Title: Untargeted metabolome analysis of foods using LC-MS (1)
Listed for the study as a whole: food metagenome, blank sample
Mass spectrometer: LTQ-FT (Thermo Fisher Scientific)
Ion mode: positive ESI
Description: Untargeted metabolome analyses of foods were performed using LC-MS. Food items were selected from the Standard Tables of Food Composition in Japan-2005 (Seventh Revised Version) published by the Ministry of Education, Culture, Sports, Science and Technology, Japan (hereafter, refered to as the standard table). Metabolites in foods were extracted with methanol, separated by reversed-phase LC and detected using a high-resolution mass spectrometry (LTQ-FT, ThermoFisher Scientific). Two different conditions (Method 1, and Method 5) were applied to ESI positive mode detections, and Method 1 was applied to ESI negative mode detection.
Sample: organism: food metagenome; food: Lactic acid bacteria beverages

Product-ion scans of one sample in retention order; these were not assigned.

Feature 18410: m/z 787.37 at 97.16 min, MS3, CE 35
strong (>30%): 222.990 269.106 275.211 295.010 373.311 488.788 507.118 683.278 769.230
medium (5-30%): 253.339 267.213 309.284 311.357 354.811 445.613 699.473

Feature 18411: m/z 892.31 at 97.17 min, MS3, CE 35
strong (>30%): 787.489
medium (5-30%): 328.277 329.509 355.149 404.118 464.223 504.747 593.491 682.935 785.414 788.489 876.029
weak (<5%): 351.056

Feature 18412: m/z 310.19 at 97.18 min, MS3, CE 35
strong (>30%): 228.041 282.249 292.343
medium (5-30%): 128.983 130.128 141.116 143.400 144.202 155.868 157.169 165.798 214.217 226.457 242.220 260.321 268.199 281.048 291.589

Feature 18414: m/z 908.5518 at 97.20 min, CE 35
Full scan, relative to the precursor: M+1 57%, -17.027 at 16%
strong (>30%): 788.331 891.261 892.389
medium (5-30%): 329.266 330.290 477.309 478.146 787.170
weak (<5%): 327.400 373.218 401.190 479.345 521.428 568.321 596.625 684.181 699.439 700.374

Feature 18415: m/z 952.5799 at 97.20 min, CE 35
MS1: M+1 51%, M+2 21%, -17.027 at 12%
strong (>30%): 935.437
medium (5-30%): 353.386 416.871 477.393 567.163 593.066 653.217 664.733 817.199 831.217 891.193 936.908
weak (<5%): 401.237 522.996 697.607

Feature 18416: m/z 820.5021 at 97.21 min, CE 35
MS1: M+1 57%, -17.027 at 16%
strong (>30%): 699.359 803.443
medium (5-30%): 311.155 329.272 595.051 655.402 802.816
weak (<5%): 309.144 371.341 373.306 419.291 477.450 507.368 509.794 653.164 661.586 697.213 759.462

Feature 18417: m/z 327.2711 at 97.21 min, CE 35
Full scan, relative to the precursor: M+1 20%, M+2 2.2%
strong (>30%): 310.236
medium (5-30%): 250.231 309.074
weak (<5%): 129.049 129.915 197.025 213.079 214.093 227.050 228.202 249.310 268.186 279.198 282.061 292.099 297.226 300.331

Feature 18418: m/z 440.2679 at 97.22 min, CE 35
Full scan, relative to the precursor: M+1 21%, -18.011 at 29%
strong (>30%): 277.123 346.242 391.090 422.382 423.267
medium (5-30%): 149.124 157.162 161.045 165.018 235.081 241.064 287.113 353.363 357.829 370.453 382.291 409.456 425.134

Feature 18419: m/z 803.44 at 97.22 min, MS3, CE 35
strong (>30%): 699.359
medium (5-30%): 309.333 313.178 315.376 477.521 594.710 595.421 627.523 697.479
weak (<5%): 253.107 329.282 373.286 401.000 611.101 655.451 698.695 759.539 760.437

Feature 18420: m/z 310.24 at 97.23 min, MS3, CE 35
strong (>30%): 268.107 282.242 292.174
medium (5-30%): 111.129 129.063 144.044 155.062 155.980 169.151 170.048 184.065 212.404 214.020 228.119 239.973 253.297 254.182 281.255

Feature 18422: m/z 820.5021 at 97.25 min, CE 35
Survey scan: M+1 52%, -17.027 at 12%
strong (>30%): 699.236 803.367
medium (5-30%): 329.410 611.278
weak (<5%): 311.226 353.364 477.322 595.109 655.391 715.219 759.246

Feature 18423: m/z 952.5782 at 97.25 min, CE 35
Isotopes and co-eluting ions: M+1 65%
strong (>30%): 831.426 935.372
medium (5-30%): 329.217 353.206 431.312 477.257 567.525 681.361 697.716
weak (<5%): 373.396 485.650 507.160 621.240 683.110 727.211 785.307 847.727 936.432

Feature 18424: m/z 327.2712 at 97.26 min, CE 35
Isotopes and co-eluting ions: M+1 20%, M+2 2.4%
strong (>30%): 310.227
medium (5-30%): 213.136 228.156 279.135 292.145
weak (<5%): 154.947 170.027 211.944 222.193 226.125 232.178 242.065 296.995

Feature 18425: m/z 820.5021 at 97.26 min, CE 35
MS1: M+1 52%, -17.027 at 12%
strong (>30%): 699.304 700.233 803.298 804.250
weak (<5%): 251.206 309.202 352.772 477.213 478.337 505.379 594.949 595.549 611.385 759.292

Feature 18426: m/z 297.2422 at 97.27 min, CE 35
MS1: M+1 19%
strong (>30%): 279.233
medium (5-30%): 138.949 197.153 239.147 253.228 261.240
weak (<5%): 123.062 221.203 237.230 243.205 255.261

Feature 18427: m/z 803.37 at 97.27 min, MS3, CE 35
strong (>30%): 699.379
medium (5-30%): 353.312 375.139 477.356 479.108
weak (<5%): 251.373 277.342 309.321 327.131 415.554 461.339 520.907 595.715 655.554 696.945 715.352

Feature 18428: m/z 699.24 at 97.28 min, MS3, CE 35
strong (>30%): 595.273
medium (5-30%): 221.210 225.082 293.398 329.298 369.299 373.348 401.599 415.108 507.400 551.245 577.147 611.390 655.392 679.803
weak (<5%): 199.117 339.429 353.223

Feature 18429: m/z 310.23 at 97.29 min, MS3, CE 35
strong (>30%): 129.006 267.896 282.220 292.257
medium (5-30%): 130.154 141.152 142.034 142.922 144.083 148.874 154.916 156.031 172.076 174.264 226.218 228.076 242.027 254.008

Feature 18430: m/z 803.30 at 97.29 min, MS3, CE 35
strong (>30%): 699.213
medium (5-30%): 264.994 329.622 400.994 417.247 459.362 655.320

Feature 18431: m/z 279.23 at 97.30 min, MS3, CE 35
strong (>30%): 183.112 221.325 243.184 261.385
medium (5-30%): 90.963 97.140 121.054 147.306 162.955 168.902 193.269 203.347 233.343 235.292 237.312 251.189
weak (<5%): 137.312 173.068

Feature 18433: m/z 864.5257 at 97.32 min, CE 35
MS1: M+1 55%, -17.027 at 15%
strong (>30%): 743.304 847.281
medium (5-30%): 329.340 373.230 639.282
weak (<5%): 353.133 415.508 477.309 521.122 522.944 655.252 699.251 803.376

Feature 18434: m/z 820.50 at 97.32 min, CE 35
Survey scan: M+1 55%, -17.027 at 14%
strong (>30%): 699.281 803.280 804.395
medium (5-30%): 477.393 595.168 700.362
weak (<5%): 311.299 313.371 329.261 330.221 373.251 415.318 521.447 611.321 655.529 715.608 759.311 760.195

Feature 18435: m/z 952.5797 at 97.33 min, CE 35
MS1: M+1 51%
strong (>30%): 831.296 935.346
medium (5-30%): 443.081 449.150 477.096 501.434 504.958 520.923 526.230 548.924 593.302 640.473 697.061 846.664 936.204
weak (<5%): 329.203 415.338 803.185

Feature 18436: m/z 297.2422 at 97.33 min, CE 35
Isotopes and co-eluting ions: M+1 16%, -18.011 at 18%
strong (>30%): 279.140
medium (5-30%): 138.943 197.052 239.208 261.151
weak (<5%): 203.168 210.969 221.190 237.258

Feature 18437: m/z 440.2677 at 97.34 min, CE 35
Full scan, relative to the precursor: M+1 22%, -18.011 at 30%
strong (>30%): 422.194
medium (5-30%): 282.035 295.244 353.372 365.767 404.166 409.074 423.172
weak (<5%): 161.092 177.113 179.028 197.164 258.080 319.349 342.059 342.837 377.743 384.345

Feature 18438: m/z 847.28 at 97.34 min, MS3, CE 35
strong (>30%): 639.335 655.149 743.161
medium (5-30%): 355.428 375.186 400.919 403.734 405.665 567.183 592.594

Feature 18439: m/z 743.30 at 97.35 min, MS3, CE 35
strong (>30%): 373.275 463.474 639.285 655.510
medium (5-30%): 278.701 298.955 311.224 327.516 329.178 398.952 445.412

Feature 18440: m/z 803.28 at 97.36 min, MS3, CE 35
strong (>30%): 261.238

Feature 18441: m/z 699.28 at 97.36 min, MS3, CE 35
strong (>30%): 299.176 372.922 489.547 567.471 595.287
medium (5-30%): 224.821 240.892 264.977 277.328 308.683 416.940 427.294 480.364 533.277 655.617 680.949

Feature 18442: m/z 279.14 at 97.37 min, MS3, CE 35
strong (>30%): 183.026 221.125 237.282 261.273
medium (5-30%): 122.986 132.753 135.159 137.260 163.118 203.153 205.126 233.165 243.223
weak (<5%): 149.100 167.284 169.074 223.536 251.150

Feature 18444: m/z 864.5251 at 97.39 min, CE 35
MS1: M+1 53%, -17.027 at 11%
strong (>30%): 743.350 847.322
medium (5-30%): 477.370 639.237
weak (<5%): 373.241 521.053 523.374 567.201 652.969 655.421 803.221

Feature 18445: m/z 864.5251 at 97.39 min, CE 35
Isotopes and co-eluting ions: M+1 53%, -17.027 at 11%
strong (>30%): 743.170 744.292 847.264 848.198
medium (5-30%): 309.109 329.166 330.299 353.024 373.365 461.253 522.099 612.539 640.609 656.423 699.222 716.299 747.303 759.267

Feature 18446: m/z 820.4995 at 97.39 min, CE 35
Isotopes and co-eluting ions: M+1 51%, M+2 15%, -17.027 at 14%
strong (>30%): 699.378 700.282 803.191 804.403
medium (5-30%): 329.216 463.438 477.217 595.040 612.050 655.311 694.821 702.829 759.309
weak (<5%): 311.127 415.313 584.202 593.179 596.400

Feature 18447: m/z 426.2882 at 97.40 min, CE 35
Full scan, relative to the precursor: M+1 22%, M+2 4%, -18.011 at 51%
strong (>30%): 385.152 390.759 408.144
medium (5-30%): 161.121 176.993 187.026 269.228 270.161 339.408 351.737 359.156 365.979 368.257 369.425 372.389 400.780 403.183 406.250

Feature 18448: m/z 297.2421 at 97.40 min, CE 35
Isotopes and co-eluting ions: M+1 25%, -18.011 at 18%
strong (>30%): 279.257
medium (5-30%): 138.942 197.100 221.107
weak (<5%): 171.118 225.261 237.195 243.136 253.296 261.248

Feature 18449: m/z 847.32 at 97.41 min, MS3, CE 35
strong (>30%): 743.265
medium (5-30%): 265.454 270.830 308.883 329.257 373.203 417.144 458.937 505.029 655.100 699.601 741.712 759.293 785.006
weak (<5%): 315.167 477.144

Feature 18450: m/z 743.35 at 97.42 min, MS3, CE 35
strong (>30%): 373.281 611.193 639.109
medium (5-30%): 235.037 249.321 265.171 311.403 401.288 419.018 463.280 551.291 593.505 594.921 636.885 639.736 655.584 681.688 725.202

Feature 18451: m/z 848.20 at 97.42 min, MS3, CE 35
strong (>30%): 311.258 330.388 371.168 477.392 627.353 639.609 744.256 828.221
medium (5-30%): 308.219 595.207

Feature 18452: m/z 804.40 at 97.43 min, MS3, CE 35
strong (>30%): 595.323 698.849 699.462 700.343
medium (5-30%): 249.301 264.807 271.288 297.479 371.133 401.355 459.282 476.871 478.134 551.327 596.337 611.500 656.262 759.209

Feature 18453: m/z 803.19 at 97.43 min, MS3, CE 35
strong (>30%): 373.435 699.344
medium (5-30%): 242.503 250.978 311.129 313.357 329.194 459.231 477.317 479.155 582.966 611.675 724.980 759.234

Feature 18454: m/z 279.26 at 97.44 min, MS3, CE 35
strong (>30%): 221.088 237.342 261.177
medium (5-30%): 96.857 109.052 123.056 147.226 182.901 203.540 242.908

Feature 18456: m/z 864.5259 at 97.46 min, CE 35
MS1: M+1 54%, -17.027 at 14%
strong (>30%): 743.242 847.471
medium (5-30%): 329.355 477.145 639.198 846.816
weak (<5%): 353.041 373.227 374.990 417.221 479.152 593.101 611.109 653.126 655.168 699.216 758.890 803.248

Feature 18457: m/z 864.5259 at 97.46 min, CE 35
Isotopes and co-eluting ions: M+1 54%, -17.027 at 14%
strong (>30%): 743.368 744.344 847.292 848.293
medium (5-30%): 329.348 477.242 521.713 611.741 639.384 640.351 672.258 700.191
weak (<5%): 295.255 330.104 397.217 418.252 478.344 655.282

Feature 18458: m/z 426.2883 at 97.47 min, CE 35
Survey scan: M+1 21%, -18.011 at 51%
strong (>30%): 408.142
medium (5-30%): 188.986 239.212 284.018 377.341 385.302 391.001 395.746 409.354
weak (<5%): 155.110 259.168 328.698 339.185 357.204 394.971

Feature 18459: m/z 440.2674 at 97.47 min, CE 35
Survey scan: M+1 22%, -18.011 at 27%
strong (>30%): 386.956 422.191
medium (5-30%): 135.089 153.183 161.109 223.248 239.120 244.824 300.033 330.851 353.101 366.950 369.268 372.973 398.207 404.683 405.404 423.155

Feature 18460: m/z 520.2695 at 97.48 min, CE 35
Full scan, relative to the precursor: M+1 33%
strong (>30%): 489.105
medium (5-30%): 369.081 383.091
weak (<5%): 501.857

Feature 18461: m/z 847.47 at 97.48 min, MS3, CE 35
strong (>30%): 743.434
medium (5-30%): 329.643 457.267 477.465 627.410 655.475 697.205 699.498 828.304
weak (<5%): 355.435 639.405 759.478 803.554

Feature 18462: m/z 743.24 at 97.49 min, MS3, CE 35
strong (>30%): 313.010 371.462 372.984 637.202 638.287 639.495
medium (5-30%): 309.267 374.901 383.138 417.814

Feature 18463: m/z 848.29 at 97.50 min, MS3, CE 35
strong (>30%): 743.320 744.291
medium (5-30%): 283.538 312.855 329.201 331.086 373.195 383.266 479.111 521.748 567.079 611.418 639.399 655.155 700.304
weak (<5%): 375.375 384.186 460.931

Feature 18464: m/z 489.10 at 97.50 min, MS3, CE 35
strong (>30%): 229.076 263.287 265.091 293.103 369.121 383.145
medium (5-30%): 165.099 187.053 202.782 207.316 209.234 215.191 224.497 231.242 233.051 247.256 249.188 365.342

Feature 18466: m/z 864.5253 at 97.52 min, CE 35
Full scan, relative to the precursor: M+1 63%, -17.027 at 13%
strong (>30%): 744.247 847.352 848.191
medium (5-30%): 253.021 329.290 448.386 478.304 519.577 653.344 699.285 742.842 743.524 804.116 830.385 848.809
weak (<5%): 477.126 512.858 741.141

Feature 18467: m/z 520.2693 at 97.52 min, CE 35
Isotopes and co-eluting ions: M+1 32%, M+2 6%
strong (>30%): 489.241
medium (5-30%): 369.163 383.217

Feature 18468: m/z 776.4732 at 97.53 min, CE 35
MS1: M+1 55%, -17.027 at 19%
strong (>30%): 655.235 759.284
weak (<5%): 519.421 523.226 551.341 603.106 604.458 715.665 740.860

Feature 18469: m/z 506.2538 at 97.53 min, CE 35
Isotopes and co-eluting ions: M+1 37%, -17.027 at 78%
strong (>30%): 489.009
medium (5-30%): 447.287 487.845
weak (<5%): 241.825 267.219 278.845 459.380

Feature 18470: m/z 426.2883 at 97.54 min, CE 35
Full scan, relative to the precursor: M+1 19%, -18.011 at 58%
strong (>30%): 356.199 390.863 407.802 408.429
medium (5-30%): 157.026 218.040 221.176 263.133 268.801 339.151 355.273 357.200 362.109 363.209 377.458 395.107 399.399 404.336

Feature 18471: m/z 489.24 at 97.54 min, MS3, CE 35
strong (>30%): 293.027 369.256 383.271
medium (5-30%): 207.176 209.194 213.181 229.067 247.196 265.210 471.368
weak (<5%): 157.031 192.198 193.903 216.975 225.196 319.353 365.238 368.426

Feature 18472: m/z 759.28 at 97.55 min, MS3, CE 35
strong (>30%): 655.324
medium (5-30%): 313.111 329.057 340.278 353.279 454.154 477.063 567.157 586.811 715.282
weak (<5%): 220.322 373.384 401.257 510.887 653.239

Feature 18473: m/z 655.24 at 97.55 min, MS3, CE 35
strong (>30%): 551.341
medium (5-30%): 224.816 251.466 254.931 269.353 313.076 327.168 331.021 357.419 359.355 419.556 445.165 533.449
weak (<5%): 293.211 352.940 373.166

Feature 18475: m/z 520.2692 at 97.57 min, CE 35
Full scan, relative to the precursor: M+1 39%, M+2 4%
strong (>30%): 489.154
medium (5-30%): 369.199
weak (<5%): 293.129 383.286

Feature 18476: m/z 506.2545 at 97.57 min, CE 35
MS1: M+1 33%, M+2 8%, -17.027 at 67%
strong (>30%): 489.289
medium (5-30%): 487.771 488.593
weak (<5%): 214.186 284.766 368.989 449.288 452.085

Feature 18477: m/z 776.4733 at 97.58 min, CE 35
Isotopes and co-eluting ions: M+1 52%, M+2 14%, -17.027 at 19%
strong (>30%): 655.282 759.297
medium (5-30%): 551.299
weak (<5%): 575.752

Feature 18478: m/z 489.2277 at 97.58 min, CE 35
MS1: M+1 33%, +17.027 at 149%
strong (>30%): 293.218 369.088 383.212
medium (5-30%): 166.828 173.194 185.076 214.853 229.206 246.885 265.105 377.299 383.815 457.165 471.082
weak (<5%): 233.133 235.258 285.044 378.177

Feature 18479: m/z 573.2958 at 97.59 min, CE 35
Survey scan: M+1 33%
strong (>30%): 489.109
medium (5-30%): 555.141
weak (<5%): 293.302 369.134 504.692 523.359 537.554 549.651

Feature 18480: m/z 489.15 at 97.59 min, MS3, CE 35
strong (>30%): 293.218 383.107
medium (5-30%): 157.064 185.129 207.096 229.020 247.011 265.028 369.196
weak (<5%): 167.069 189.400 201.000 209.094 225.079 233.152 351.189

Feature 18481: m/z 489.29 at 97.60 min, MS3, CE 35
strong (>30%): 369.160 383.182
medium (5-30%): 155.103 166.083 173.003 202.871 207.103 228.906 247.104 265.056 293.306 470.530 471.831
weak (<5%): 208.856 232.941 263.246

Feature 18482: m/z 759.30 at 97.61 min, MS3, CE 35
strong (>30%): 655.220
medium (5-30%): 227.415 329.375 478.979 551.363 567.225
weak (<5%): 419.160 477.429 504.898 671.121

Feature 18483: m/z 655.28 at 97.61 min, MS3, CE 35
strong (>30%): 551.282
medium (5-30%): 178.124 253.468 267.241 268.926 309.070 313.625 373.180 445.077 447.410 470.482 507.065 549.133
weak (<5%): 310.803

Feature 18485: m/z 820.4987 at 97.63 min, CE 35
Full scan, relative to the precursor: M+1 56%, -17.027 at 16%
strong (>30%): 699.249 803.249
medium (5-30%): 595.267
weak (<5%): 329.242 477.245 507.217 520.803 611.242 655.258 697.037 759.098

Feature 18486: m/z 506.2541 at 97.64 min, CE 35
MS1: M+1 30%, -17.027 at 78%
strong (>30%): 489.235
medium (5-30%): 487.775 488.585
weak (<5%): 293.288 369.143 383.350 385.070 457.181

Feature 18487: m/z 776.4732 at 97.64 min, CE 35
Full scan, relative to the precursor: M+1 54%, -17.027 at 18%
strong (>30%): 655.325 759.282
medium (5-30%): 551.258
weak (<5%): 329.133 477.178 611.304 653.205 715.325

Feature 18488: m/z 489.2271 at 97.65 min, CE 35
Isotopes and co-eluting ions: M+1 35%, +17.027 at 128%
strong (>30%): 293.120 369.203 383.120
medium (5-30%): 207.214 209.129 228.982 232.792 247.008 262.929 265.064 471.449
weak (<5%): 189.088 203.130 231.176 351.198 365.177 439.183 456.679

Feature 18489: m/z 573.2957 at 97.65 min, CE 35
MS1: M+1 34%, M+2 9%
strong (>30%): 489.236
medium (5-30%): 176.925 365.101 378.087 405.911 419.103 484.532 555.541
weak (<5%): 415.808

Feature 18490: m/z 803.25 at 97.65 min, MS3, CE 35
strong (>30%): 699.296
medium (5-30%): 329.589 402.732 433.467 463.547 504.949 519.403 520.789 523.187 567.442 593.289 611.363 759.439
weak (<5%): 429.028 595.676

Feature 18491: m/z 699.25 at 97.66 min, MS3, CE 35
strong (>30%): 269.450 295.272 491.378 507.306 551.315 595.349 600.544 611.489 681.089
medium (5-30%): 231.324 251.409 309.117 315.291 373.488 419.085 460.428 617.370
